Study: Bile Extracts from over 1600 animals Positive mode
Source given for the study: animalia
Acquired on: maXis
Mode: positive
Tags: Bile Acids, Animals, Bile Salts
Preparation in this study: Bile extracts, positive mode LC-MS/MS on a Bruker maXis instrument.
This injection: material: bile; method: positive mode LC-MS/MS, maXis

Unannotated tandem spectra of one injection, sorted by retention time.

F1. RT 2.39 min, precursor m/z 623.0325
204.974 ... 49
269.939 ... 63
287.944 ... 49
289.946 ... 69
291.939 ... 58
311.948 ... 56
331.953 ... 151
333.949 ... 56
351.955 ... 113
353.954 ... 58
393.972 ... 286
413.976 ... 144
415.969 ... 145
455.983 ... 219
457.983 ... 77
475.992 ... 285
477.987 ... 426
540.006 ... 999
541.004 ... 124
558.020 ... 371
559.017 ... 49
623.030 ... 961

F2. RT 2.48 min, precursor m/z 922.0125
118.085 ... 41
227.128 ... 38
301.072 ... 89
446.153 ... 41
523.209 ... 37
535.173 ... 40
922.018 ... 999

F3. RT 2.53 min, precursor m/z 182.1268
97.082 ... 41
110.063 ... 38
112.109 ... 77
113.057 ... 40
113.113 ... 34
124.049 ... 697
125.048 ... 90
126.064 ... 60
127.064 ... 30
138.066 ... 113
139.071 ... 999
140.079 ... 239
141.074 ... 34
154.131 ... 32
182.127 ... 270

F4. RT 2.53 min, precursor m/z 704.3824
143.117 ... 227
171.110 ... 577
185.125 ... 118
201.086 ... 429
202.090 ... 116
215.140 ... 137
221.114 ... 292
272.123 ... 702
273.122 ... 110
286.175 ... 126
300.104 ... 112
300.154 ... 999
314.166 ... 129
357.213 ... 139
368.220 ... 114
371.191 ... 742
385.205 ... 286
454.228 ... 122
456.279 ... 259
484.274 ... 200
485.274 ... 130
567.311 ... 113

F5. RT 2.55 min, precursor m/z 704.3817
143.115 ... 317
171.111 ... 879
172.118 ... 149
173.091 ... 200
185.089 ... 175
185.125 ... 173
201.087 ... 854
203.104 ... 166
215.139 ... 256
221.114 ... 204
272.124 ... 969
273.130 ... 152
300.155 ... 999
301.157 ... 200
314.165 ... 155
343.195 ... 198
357.211 ... 167
371.190 ... 835
385.206 ... 292
387.221 ... 202
456.284 ... 211
484.277 ... 277

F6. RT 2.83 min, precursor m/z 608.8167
124.036 ... 264
129.101 ... 100
143.116 ... 744
144.118 ... 99
147.109 ... 100
171.113 ... 390
188.033 ... 200
205.062 ... 303
213.090 ... 95
228.133 ... 999
257.155 ... 162
258.145 ... 237
275.167 ... 188
283.174 ... 181
332.125 ... 111
342.130 ... 245
375.167 ... 149
388.257 ... 233
455.211 ... 295
456.216 ... 132
501.343 ... 99
568.297 ... 107

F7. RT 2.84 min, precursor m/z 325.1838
109.058 ... 75
114.065 ... 125
129.099 ... 131
132.075 ... 554
136.086 ... 116
138.128 ... 190
152.050 ... 108
152.102 ... 146
158.088 ... 76
164.079 ... 92
166.124 ... 129
175.089 ... 92
181.098 ... 251
182.090 ... 656
183.092 ... 135
189.058 ... 84
194.113 ... 999
195.085 ... 91
195.113 ... 205
216.100 ... 79
241.115 ... 119
248.100 ... 76

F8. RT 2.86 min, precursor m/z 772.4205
129.100 ... 66
143.079 ... 116
244.124 ... 85
255.155 ... 79
255.175 ... 116
256.168 ... 274
262.139 ... 262
284.127 ... 98
333.170 ... 132
343.190 ... 65
412.206 ... 87
430.226 ... 999
431.204 ... 111
431.234 ... 165
432.201 ... 66
517.266 ... 220
630.311 ... 63
630.356 ... 119
729.421 ... 87
755.393 ... 69
770.320 ... 75
772.421 ... 583

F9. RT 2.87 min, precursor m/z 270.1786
109.098 ... 184
110.069 ... 160
114.059 ... 273
123.088 ... 141
132.074 ... 999
136.058 ... 190
139.108 ... 834
140.118 ... 166
141.060 ... 133
158.011 ... 161
165.085 ... 175
168.114 ... 194
172.069 ... 154
175.125 ... 173
211.143 ... 372
224.118 ... 154
228.109 ... 189
241.067 ... 152
242.164 ... 136
253.119 ... 147
268.090 ... 148
268.132 ... 395

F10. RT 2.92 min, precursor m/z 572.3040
102.050 ... 103
129.066 ... 67
158.091 ... 82
175.115 ... 124
201.123 ... 999
202.125 ... 109
215.137 ... 215
229.117 ... 992
230.121 ... 100
231.083 ... 109
232.137 ... 125
244.166 ... 66
258.108 ... 112
259.091 ... 244
329.137 ... 82
330.162 ... 70
345.218 ... 83
358.155 ... 469
359.163 ... 98
416.248 ... 107
443.240 ... 81
545.306 ... 112

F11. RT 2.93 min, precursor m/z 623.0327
125.987 ... 49
204.973 ... 58
269.935 ... 59
287.950 ... 55
289.940 ... 70
331.951 ... 127
351.960 ... 88
353.958 ... 66
373.959 ... 50
393.968 ... 212
395.965 ... 55
413.976 ... 139
415.973 ... 121
455.986 ... 206
457.981 ... 65
475.992 ... 196
477.988 ... 402
478.983 ... 50
540.006 ... 999
541.006 ... 109
558.016 ... 289
623.032 ... 797

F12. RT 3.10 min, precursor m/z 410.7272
128.106 ... 280
129.102 ... 357
138.088 ... 181
147.107 ... 234
157.097 ... 176
158.091 ... 285
173.124 ... 712
175.118 ... 526
183.111 ... 256
185.162 ... 446
187.113 ... 248
187.143 ... 999
201.124 ... 571
207.110 ... 180
215.138 ... 428
228.093 ... 215
244.127 ... 224
244.165 ... 287
245.120 ... 374
284.120 ... 282
297.153 ... 197
302.132 ... 225

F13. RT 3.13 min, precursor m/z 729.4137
147.105 ... 70
169.098 ... 74
185.089 ... 106
185.164 ... 133
213.158 ... 263
238.118 ... 82
244.122 ... 88
256.127 ... 99
262.139 ... 337
284.129 ... 285
285.129 ... 101
300.196 ... 161
333.172 ... 152
371.151 ... 207
412.226 ... 86
430.229 ... 999
431.219 ... 130
431.237 ... 169
499.247 ... 107
517.260 ... 362
518.269 ... 100
729.414 ... 615

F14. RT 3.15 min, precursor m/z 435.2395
114.065 ... 184
129.101 ... 200
130.080 ... 144
140.071 ... 185
141.101 ... 173
147.110 ... 170
152.045 ... 235
168.063 ... 146
169.096 ... 203
183.149 ... 228
185.094 ... 240
186.062 ... 136
203.101 ... 999
211.137 ... 194
215.137 ... 192
231.093 ... 561
244.162 ... 646
302.129 ... 144
313.179 ... 169
325.192 ... 252
326.187 ... 145
396.226 ... 187

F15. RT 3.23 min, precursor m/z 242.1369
95.059 ... 66
109.071 ... 66
110.070 ... 999
111.074 ... 93
114.062 ... 76
129.100 ... 307
130.085 ... 255
136.086 ... 251
138.063 ... 113
147.106 ... 174
148.084 ... 83
166.057 ... 134
167.093 ... 186
175.100 ... 87
181.105 ... 186
192.079 ... 212
193.079 ... 113
195.085 ... 526
209.102 ... 358
218.150 ... 116
220.119 ... 76
240.163 ... 70

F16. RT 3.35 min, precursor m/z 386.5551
110.072 ... 241
129.100 ... 970
130.084 ... 407
136.072 ... 289
141.100 ... 354
147.110 ... 759
157.098 ... 693
167.082 ... 261
169.095 ... 421
173.128 ... 404
185.087 ... 558
185.163 ... 999
186.167 ... 244
198.125 ... 355
201.127 ... 264
202.080 ... 620
213.158 ... 411
226.115 ... 380
238.117 ... 246
244.127 ... 560
244.164 ... 242
246.177 ... 236

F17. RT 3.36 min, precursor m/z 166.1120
97.064 ... 336
98.060 ... 595
107.049 ... 581
110.069 ... 663
112.083 ... 386
115.054 ... 759
116.069 ... 527
129.098 ... 531
130.090 ... 540
132.059 ... 327
132.072 ... 381
134.046 ... 322
136.074 ... 999
139.079 ... 318
142.059 ... 667
144.075 ... 372
152.021 ... 331
155.113 ... 481
163.115 ... 331

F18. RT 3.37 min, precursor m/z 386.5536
129.099 ... 999
130.083 ... 357
141.100 ... 557
147.111 ... 418
157.095 ... 472
169.094 ... 208
173.128 ... 479
185.091 ... 377
185.161 ... 752
187.110 ... 163
201.122 ... 212
202.082 ... 336
213.161 ... 240
226.117 ... 285
244.132 ... 484
246.181 ... 261
256.121 ... 208
284.125 ... 217
313.156 ... 199
315.164 ... 165
331.159 ... 175
360.230 ... 229

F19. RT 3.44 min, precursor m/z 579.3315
110.069 ... 251
129.100 ... 199
130.084 ... 178
141.100 ... 135
147.111 ... 224
169.101 ... 182
173.129 ... 134
185.164 ... 711
187.108 ... 109
201.124 ... 167
213.160 ... 999
227.113 ... 108
300.190 ... 310
371.144 ... 119
412.216 ... 126
429.724 ... 108
430.244 ... 154
447.253 ... 150
448.267 ... 120
473.237 ... 108
575.361 ... 141
577.337 ... 111

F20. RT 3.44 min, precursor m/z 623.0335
125.990 ... 48
269.938 ... 51
274.930 ... 45
289.943 ... 87
331.953 ... 120
351.954 ... 85
353.945 ... 62
373.961 ... 67
393.967 ... 224
395.963 ... 65
413.973 ... 155
415.972 ... 122
455.984 ... 203
457.960 ... 46
457.987 ... 56
475.996 ... 237
477.986 ... 372
540.005 ... 999
541.011 ... 101
558.016 ... 353
559.029 ... 50
623.032 ... 868

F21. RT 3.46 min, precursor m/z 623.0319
269.937 ... 59
287.950 ... 51
289.942 ... 75
291.935 ... 46
309.950 ... 48
331.950 ... 177
333.948 ... 48
351.958 ... 87
373.960 ... 53
391.975 ... 46
393.971 ... 248
413.974 ... 167
415.975 ... 131
455.988 ... 175
457.986 ... 85
475.992 ... 257
477.991 ... 417
478.983 ... 63
540.008 ... 977
541.003 ... 174
558.016 ... 389
623.032 ... 999

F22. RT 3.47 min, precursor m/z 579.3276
110.069 ... 200
114.061 ... 289
120.079 ... 199
129.100 ... 481
136.075 ... 174
141.097 ... 166
147.110 ... 472
157.098 ... 239
169.095 ... 329
173.129 ... 203
175.117 ... 162
181.095 ... 180
185.097 ... 157
185.164 ... 999
213.158 ... 825
214.159 ... 178
223.150 ... 170
244.129 ... 237
300.187 ... 199
429.751 ... 203
447.261 ... 162
563.230 ... 197

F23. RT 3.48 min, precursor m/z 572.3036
102.053 ... 115
110.071 ... 114
114.064 ... 135
129.101 ... 188
175.118 ... 198
187.102 ... 116
197.127 ... 188
201.122 ... 831
202.122 ... 115
213.159 ... 186
215.140 ... 278
229.116 ... 999
230.121 ... 211
232.145 ... 173
241.083 ... 105
244.163 ... 360
258.109 ... 139
259.090 ... 287
358.161 ... 352
416.264 ... 240
545.298 ... 117
569.405 ... 139

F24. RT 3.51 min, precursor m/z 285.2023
110.069 ... 328
112.088 ... 118
114.065 ... 148
120.079 ... 723
129.100 ... 710
130.083 ... 253
147.112 ... 476
156.068 ... 92
175.117 ... 275
181.096 ... 99
183.143 ... 97
185.164 ... 125
186.122 ... 85
195.026 ... 89
199.181 ... 179
200.176 ... 89
209.132 ... 131
226.153 ... 199
241.123 ... 201
244.165 ... 999
245.167 ... 118
269.159 ... 87

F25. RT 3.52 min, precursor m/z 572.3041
120.077 ... 187
129.099 ... 269
136.071 ... 141
175.112 ... 141
187.106 ... 103
197.131 ... 150
201.125 ... 599
202.126 ... 120
211.105 ... 161
213.158 ... 157
215.137 ... 359
229.116 ... 999
230.115 ... 188
231.101 ... 131
242.143 ... 114
244.165 ... 181
258.109 ... 117
259.089 ... 224
358.161 ... 392
417.266 ... 101
545.298 ... 155
572.308 ... 174

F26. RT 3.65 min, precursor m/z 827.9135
143.115 ... 422
166.086 ... 183
171.111 ... 852
175.105 ... 247
185.090 ... 104
203.100 ... 999
204.107 ... 152
225.154 ... 116
249.122 ... 153
262.081 ... 119
267.132 ... 876
270.178 ... 341
332.162 ... 105
350.171 ... 210
368.176 ... 653
369.190 ... 125
384.221 ... 179
462.259 ... 153
467.252 ... 104
531.252 ... 148
627.351 ... 137
827.912 ... 351

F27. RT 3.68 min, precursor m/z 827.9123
129.099 ... 87
143.117 ... 317
166.084 ... 294
171.110 ... 651
175.106 ... 103
203.101 ... 813
204.101 ... 88
214.113 ... 93
225.163 ... 93
267.134 ... 999
268.132 ... 113
270.179 ... 282
350.173 ... 155
368.181 ... 890
369.181 ... 227
384.223 ... 118
467.249 ... 185
531.247 ... 115
661.272 ... 88
745.369 ... 90
823.479 ... 103
827.907 ... 450

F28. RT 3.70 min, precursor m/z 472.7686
110.069 ... 176
120.077 ... 307
129.101 ... 381
131.118 ... 137
143.113 ... 136
147.110 ... 140
169.127 ... 292
171.110 ... 183
175.117 ... 390
187.141 ... 221
197.128 ... 304
215.136 ... 203
230.129 ... 143
231.110 ... 197
232.139 ... 143
242.148 ... 430
248.140 ... 214
399.214 ... 242
411.236 ... 270
428.263 ... 999
429.259 ... 307
440.243 ... 129

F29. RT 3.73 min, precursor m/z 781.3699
101.070 ... 229
114.064 ... 252
120.079 ... 999
129.099 ... 178
186.116 ... 162
216.095 ... 229
221.123 ... 180
230.148 ... 197
242.140 ... 214
259.101 ... 458
277.114 ... 234
294.145 ... 250
332.156 ... 174
350.167 ... 190
378.172 ... 248
417.162 ... 175
441.211 ... 294
462.280 ... 182
512.240 ... 346
578.298 ... 177
641.281 ... 437
779.354 ... 182

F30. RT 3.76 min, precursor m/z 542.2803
120.079 ... 317
129.099 ... 206
158.095 ... 124
175.085 ... 150
187.141 ... 209
203.116 ... 498
215.138 ... 582
217.134 ... 115
221.124 ... 129
267.115 ... 656
295.110 ... 380
296.158 ... 119
297.221 ... 571
314.168 ... 131
315.231 ... 302
316.203 ... 131
333.239 ... 141
344.200 ... 130
345.207 ... 293
408.191 ... 218
442.263 ... 999
443.271 ... 246

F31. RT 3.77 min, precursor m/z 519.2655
110.069 ... 227
120.078 ... 246
126.021 ... 205
129.100 ... 319
132.100 ... 331
157.091 ... 148
157.134 ... 128
159.116 ... 129
167.080 ... 331
178.058 ... 162
187.113 ... 149
195.086 ... 999
203.139 ... 332
208.064 ... 303
211.147 ... 177
263.153 ... 131
308.173 ... 172
337.251 ... 339
344.147 ... 169
387.214 ... 163
462.265 ... 298
463.268 ... 211

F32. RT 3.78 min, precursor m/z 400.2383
112.086 ... 84
120.078 ... 999
121.082 ... 65
143.116 ... 549
157.095 ... 233
167.080 ... 143
171.110 ... 137
172.109 ... 59
173.126 ... 282
175.116 ... 123
185.088 ... 294
197.101 ... 71
201.122 ... 152
212.137 ... 109
217.133 ... 86
245.128 ... 92
255.143 ... 203
272.172 ... 215
280.162 ... 87
296.165 ... 71
298.177 ... 105
392.742 ... 75

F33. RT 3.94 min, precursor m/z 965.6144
158.080 ... 39
161.130 ... 38
337.252 ... 83
339.266 ... 62
412.284 ... 510
413.287 ... 137
428.277 ... 46
430.294 ... 120
431.299 ... 49
444.271 ... 61
446.289 ... 50
448.304 ... 32
464.281 ... 999
465.285 ... 324
466.286 ... 105
482.294 ... 60

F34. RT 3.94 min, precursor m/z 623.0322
269.937 ... 49
287.945 ... 49
289.944 ... 62
331.954 ... 125
333.949 ... 46
351.959 ... 90
353.956 ... 64
373.961 ... 38
393.968 ... 211
395.965 ... 48
413.977 ... 157
415.970 ... 127
455.986 ... 188
457.982 ... 85
475.994 ... 222
477.989 ... 414
478.986 ... 71
540.006 ... 999
541.007 ... 145
558.017 ... 355
559.026 ... 39
623.031 ... 953

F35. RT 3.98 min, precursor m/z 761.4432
259.142 ... 91
260.147 ... 34
339.267 ... 52
464.280 ... 999
465.284 ... 339
466.280 ... 100
482.293 ... 59
486.261 ... 158
487.268 ... 38
504.274 ... 99
505.278 ... 30
522.287 ... 285
523.293 ... 91

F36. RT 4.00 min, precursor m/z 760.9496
208.063 ... 33
259.143 ... 80
339.264 ... 47
464.280 ... 999
465.283 ... 311
466.285 ... 104
482.290 ... 78
486.262 ... 126
487.266 ... 45
500.305 ... 43
504.276 ... 68
522.281 ... 251
523.289 ... 73

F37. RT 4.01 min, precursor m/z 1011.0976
464.281 ... 999
465.284 ... 319
466.282 ... 81
482.291 ... 170
483.295 ... 47
500.300 ... 80
522.285 ... 226
523.288 ... 65
999.611 ... 63
1000.610 ... 36

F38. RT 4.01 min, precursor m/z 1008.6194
464.281 ... 999
465.283 ... 276
466.283 ... 88
467.282 ... 31
482.293 ... 170
483.296 ... 47
500.307 ... 75
522.283 ... 196
523.288 ... 64
999.607 ... 79
1000.609 ... 52

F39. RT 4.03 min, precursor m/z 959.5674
367.225 ... 37
424.248 ... 45
442.257 ... 295
443.260 ... 81
444.272 ... 51
460.267 ... 999
461.271 ... 288
462.278 ... 79
464.283 ... 37

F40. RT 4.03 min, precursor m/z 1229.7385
442.250 ... 37
444.273 ... 55
460.268 ... 999
461.274 ... 318
462.280 ... 99
464.284 ... 521
465.286 ... 170
466.289 ... 62
480.275 ... 44
482.291 ... 185
483.290 ... 60
500.304 ... 191
501.305 ... 44
999.599 ... 189
1000.608 ... 124
1001.602 ... 46

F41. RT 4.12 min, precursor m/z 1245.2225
464.283 ... 61
480.277 ... 461
481.278 ... 123
482.284 ... 64
498.288 ... 691
499.289 ... 208
500.291 ... 73
995.573 ... 999
996.577 ... 635
997.578 ... 377
998.586 ... 173
999.583 ... 59

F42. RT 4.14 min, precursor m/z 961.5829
126.020 ... 136
335.234 ... 166
337.252 ... 198
355.262 ... 109
410.267 ... 237
412.282 ... 325
413.284 ... 72
428.277 ... 381
429.280 ... 110
430.293 ... 204
446.288 ... 507
447.291 ... 127
448.305 ... 219
462.267 ... 117
464.294 ... 153
466.315 ... 281
467.318 ... 72
480.277 ... 999
481.279 ... 259
482.277 ... 78
498.286 ... 256
499.289 ... 75

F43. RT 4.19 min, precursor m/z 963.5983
126.020 ... 122
158.079 ... 40
337.250 ... 168
338.255 ... 42
355.260 ... 125
412.282 ... 444
413.286 ... 130
430.293 ... 660
431.297 ... 187
432.299 ... 31
448.303 ... 97
462.268 ... 123
463.272 ... 40
464.283 ... 57
466.314 ... 89
480.275 ... 999
481.280 ... 310
482.277 ... 86
498.286 ... 281
499.289 ... 74

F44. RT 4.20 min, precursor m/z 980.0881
412.284 ... 79
430.294 ... 417
431.295 ... 129
446.284 ... 33
448.304 ... 100
462.270 ... 97
464.284 ... 74
466.317 ... 89
480.276 ... 999
481.280 ... 338
482.279 ... 117
498.287 ... 893
499.291 ... 268
500.290 ... 85
516.297 ... 52
963.602 ... 93
964.606 ... 76

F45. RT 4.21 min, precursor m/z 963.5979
126.019 ... 119
337.251 ... 159
338.254 ... 42
355.261 ... 123
356.263 ... 37
410.266 ... 41
412.283 ... 308
413.286 ... 94
428.279 ... 53
430.293 ... 758
431.297 ... 220
446.289 ... 114
448.301 ... 86
462.266 ... 123
463.271 ... 45
464.289 ... 68
466.314 ... 42
480.276 ... 999
481.280 ... 310
482.278 ... 93
498.285 ... 245
499.288 ... 66

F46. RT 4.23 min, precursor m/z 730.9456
126.020 ... 154
337.249 ... 120
355.262 ... 113
356.264 ... 31
412.281 ... 140
413.284 ... 40
430.293 ... 484
431.297 ... 133
448.306 ... 60
462.265 ... 111
463.264 ... 36
464.278 ... 55
480.276 ... 999
481.280 ... 288
482.276 ... 85
498.287 ... 274
499.293 ... 86

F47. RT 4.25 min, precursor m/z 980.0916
412.283 ... 280
413.286 ... 89
430.293 ... 487
431.298 ... 158
446.288 ... 81
448.304 ... 879
449.307 ... 269
450.313 ... 48
462.270 ... 106
464.295 ... 125
466.313 ... 70
480.277 ... 999
481.279 ... 309
482.276 ... 106
498.287 ... 888
499.291 ... 250
500.290 ... 83
516.299 ... 53
520.272 ... 41
963.600 ... 133
964.603 ... 85
965.611 ... 44

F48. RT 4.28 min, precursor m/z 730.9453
126.020 ... 112
335.236 ... 67
337.249 ... 120
338.253 ... 36
355.260 ... 94
410.267 ... 45
412.283 ... 404
413.285 ... 119
428.279 ... 90
430.293 ... 322
431.298 ... 97
446.288 ... 123
447.292 ... 35
448.304 ... 135
449.309 ... 44
462.267 ... 104
464.289 ... 81
480.276 ... 999
481.279 ... 279
482.278 ... 91
498.286 ... 278
499.293 ... 79

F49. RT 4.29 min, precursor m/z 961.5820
126.019 ... 72
335.235 ... 331
336.238 ... 87
337.249 ... 101
353.247 ... 104
410.268 ... 236
411.270 ... 75
412.282 ... 378
413.286 ... 96
428.277 ... 365
429.281 ... 103
430.293 ... 300
431.296 ... 75
446.288 ... 999
447.291 ... 283
448.302 ... 191
464.298 ... 483
465.300 ... 135
466.314 ... 71
480.276 ... 485
481.279 ... 149
498.286 ... 113

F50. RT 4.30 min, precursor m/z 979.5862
412.284 ... 103
428.282 ... 43
430.294 ... 152
431.296 ... 48
444.272 ... 55
446.290 ... 211
447.292 ... 63
448.304 ... 219
449.304 ... 64
462.270 ... 84
464.298 ... 299
465.301 ... 104
466.313 ... 84
480.277 ... 999
481.281 ... 342
482.281 ... 118
483.217 ... 45
498.286 ... 840
499.292 ... 244
500.287 ... 83
520.270 ... 85
963.601 ... 46

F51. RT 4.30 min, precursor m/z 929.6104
158.081 ... 84
335.235 ... 302
336.241 ... 81
337.250 ... 75
353.247 ... 99
371.257 ... 73
410.269 ... 216
411.272 ... 52
412.281 ... 368
413.288 ... 111
428.279 ... 280
429.283 ... 116
430.291 ... 287
431.297 ... 78
444.268 ... 173
445.274 ... 77
446.288 ... 999
447.292 ... 282
448.298 ... 153
464.295 ... 246
465.301 ... 88
480.276 ... 96

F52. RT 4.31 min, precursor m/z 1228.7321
430.296 ... 77
444.271 ... 85
446.289 ... 148
447.289 ... 53
448.302 ... 146
449.305 ... 62
464.296 ... 321
465.302 ... 89
466.314 ... 77
480.277 ... 537
481.282 ... 168
498.287 ... 999
499.291 ... 233
500.289 ... 98
520.271 ... 103
961.591 ... 128
962.584 ... 74
963.593 ... 93
995.574 ... 682
996.577 ... 425
997.579 ... 226
998.587 ... 98

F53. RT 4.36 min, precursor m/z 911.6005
158.079 ... 225
319.239 ... 72
335.234 ... 51
337.250 ... 318
338.254 ... 83
355.260 ... 68
410.264 ... 83
412.283 ... 999
413.286 ... 285
414.291 ... 86
428.277 ... 223
429.283 ... 80
430.293 ... 470
431.295 ... 113
444.266 ... 40
446.288 ... 273
447.290 ... 96
448.303 ... 109
464.293 ... 143
465.300 ... 61
480.276 ... 117
481.277 ... 53

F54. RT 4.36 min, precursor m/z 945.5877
126.020 ... 152
158.080 ... 173
319.240 ... 75
337.251 ... 332
355.263 ... 117
412.281 ... 999
413.286 ... 266
414.296 ... 83
428.275 ... 226
429.283 ... 76
430.293 ... 580
431.299 ... 156
446.285 ... 212
448.302 ... 148
462.268 ... 165
464.288 ... 192
480.276 ... 993
481.281 ... 249
482.278 ... 87
498.286 ... 224
499.291 ... 90
520.268 ... 80

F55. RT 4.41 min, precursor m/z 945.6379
126.020 ... 119
337.250 ... 143
339.266 ... 129
355.263 ... 93
412.283 ... 283
413.286 ... 82
414.298 ... 366
415.304 ... 83
430.293 ... 210
432.306 ... 88
444.309 ... 506
445.313 ... 158
446.292 ... 107
448.305 ... 102
462.269 ... 158
462.318 ... 122
464.282 ... 126
480.276 ... 999
481.279 ... 231
482.279 ... 60
498.286 ... 257
499.292 ... 55

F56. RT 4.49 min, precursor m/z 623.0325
125.991 ... 46
269.937 ... 43
287.944 ... 42
289.943 ... 66
290.928 ... 48
291.938 ... 44
331.952 ... 109
351.957 ... 78
353.955 ... 47
393.969 ... 230
413.977 ... 143
415.972 ... 143
455.988 ... 191
457.984 ... 67
475.993 ... 215
477.989 ... 396
478.987 ... 62
540.006 ... 931
541.008 ... 102
558.017 ... 368
559.023 ... 45
623.031 ... 999

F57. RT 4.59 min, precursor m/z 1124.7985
414.298 ... 999
415.301 ... 304
416.306 ... 54
432.308 ... 641
433.312 ... 188
434.314 ... 34
450.320 ... 436
451.322 ... 126
899.635 ... 559
900.641 ... 327
901.643 ... 113

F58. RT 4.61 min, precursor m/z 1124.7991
414.298 ... 999
415.301 ... 335
416.305 ... 50
432.308 ... 653
433.312 ... 192
434.312 ... 31
450.320 ... 438
451.324 ... 123
899.636 ... 553
900.641 ... 321
901.643 ... 107

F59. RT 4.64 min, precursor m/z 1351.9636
414.298 ... 999
415.301 ... 312
416.304 ... 56
432.308 ... 600
433.312 ... 196
434.315 ... 36
450.319 ... 373
451.323 ... 122
899.635 ... 497
900.638 ... 348
901.641 ... 117

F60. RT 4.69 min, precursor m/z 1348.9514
412.281 ... 36
414.298 ... 999
415.302 ... 304
416.306 ... 51
430.293 ... 133
431.297 ... 38
432.309 ... 597
433.313 ... 184
448.304 ... 262
449.307 ... 90
450.320 ... 363
451.322 ... 119
897.620 ... 73
898.623 ... 45
899.635 ... 438
900.639 ... 263
901.644 ... 82

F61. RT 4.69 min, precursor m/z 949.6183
201.164 ... 31
208.063 ... 34
339.267 ... 59
414.297 ... 149
415.304 ... 46
462.265 ... 37
464.281 ... 999
465.284 ... 318
466.282 ... 84
480.275 ... 43
482.290 ... 96
483.294 ... 30
500.304 ... 31

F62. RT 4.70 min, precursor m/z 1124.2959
414.298 ... 999
415.301 ... 306
416.304 ... 49
430.295 ... 67
432.309 ... 645
433.312 ... 196
434.314 ... 39
446.290 ... 45
448.305 ... 131
449.310 ... 35
450.319 ... 397
451.324 ... 133
897.622 ... 43
899.637 ... 502
900.640 ... 293
901.645 ... 104

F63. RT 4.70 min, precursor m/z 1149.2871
414.298 ... 999
415.300 ... 290
416.308 ... 56
430.295 ... 55
432.310 ... 563
433.312 ... 178
448.303 ... 82
450.319 ... 362
451.324 ... 111
464.282 ... 601
465.285 ... 194
466.285 ... 59
482.293 ... 474
483.295 ... 135
498.287 ... 59
500.302 ... 337
501.307 ... 94
899.639 ... 349
900.642 ... 184
901.644 ... 61
949.623 ... 216
950.622 ... 131
